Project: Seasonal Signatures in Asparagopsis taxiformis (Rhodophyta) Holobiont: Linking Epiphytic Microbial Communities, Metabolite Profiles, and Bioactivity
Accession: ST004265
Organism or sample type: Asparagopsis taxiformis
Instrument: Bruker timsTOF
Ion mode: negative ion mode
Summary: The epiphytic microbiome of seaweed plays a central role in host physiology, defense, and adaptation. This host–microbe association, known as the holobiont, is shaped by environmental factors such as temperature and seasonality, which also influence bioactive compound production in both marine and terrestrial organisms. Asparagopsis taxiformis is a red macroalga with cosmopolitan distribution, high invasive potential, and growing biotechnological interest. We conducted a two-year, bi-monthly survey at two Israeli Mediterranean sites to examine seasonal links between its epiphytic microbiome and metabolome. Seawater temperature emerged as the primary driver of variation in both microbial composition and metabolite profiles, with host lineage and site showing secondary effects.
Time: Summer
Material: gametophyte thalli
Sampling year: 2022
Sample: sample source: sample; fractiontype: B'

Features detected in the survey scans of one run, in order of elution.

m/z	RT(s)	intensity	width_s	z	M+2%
391.1451	537	3.3e3	5	-	-
642.9927	537	3.1e3	22	-	-
393.1423	537	2.2e3	5	-	-
626.9950	537	2.1e3	24	-	-
772.9012	537	2.0e3	12	-	-
834.8474	537	1.7e3	7	-	-
521.4209	537	1.4e3	8	-	-
808.8790	538	2.7e3	18	-	-
345.0725	538	2.5e3	5	-	-
439.1720	538	2.3e3	6	-	-
186.8610	538	2.3e3	78	-	-
640.9914	538	2.0e3	16	-	-
644.9904	538	1.8e3	12	-	-
796.9320	538	1.2e3	13	-	-
846.8712	538	1.1e3	10	-	-
405.1271	539	2.8e3	7	-	-
208.9085	539	2.4e3	112	-	-
465.2247	539	2.2e3	67	-	-
814.8588	539	2.0e3	25	-	-
832.9024	539	2.0e3	33	-	-
670.9696	539	2.0e3	30	-	-
812.9379	539	1.9e3	18	-	-
706.9446	539	1.9e3	56	-	-
774.9870	539	1.8e3	10	-	-
672.9673	539	1.8e3	24	-	-
850.8325	539	1.6e3	19	-	-
810.9620	539	1.6e3	12	-	-
964.7681	539	1.5e3	12	-	-
784.8593	539	1.5e3	21	-	-
962.7756	539	1.4e3	19	-	-
254.2495	541	2.8e3	15	-	-
804.8823	541	2.8e3	25	-	-
784.9036	541	2.7e3	19	-	-
870.8862	541	2.2e3	19	-	-
868.8896	541	2.1e3	19	-	-
760.9255	541	2.0e3	32	-	-
790.8865	541	1.9e3	17	-	-
788.8952	541	1.8e3	14	-	-
447.2380	541	1.6e3	33	-	-
838.8812	541	1.5e3	16	-	-
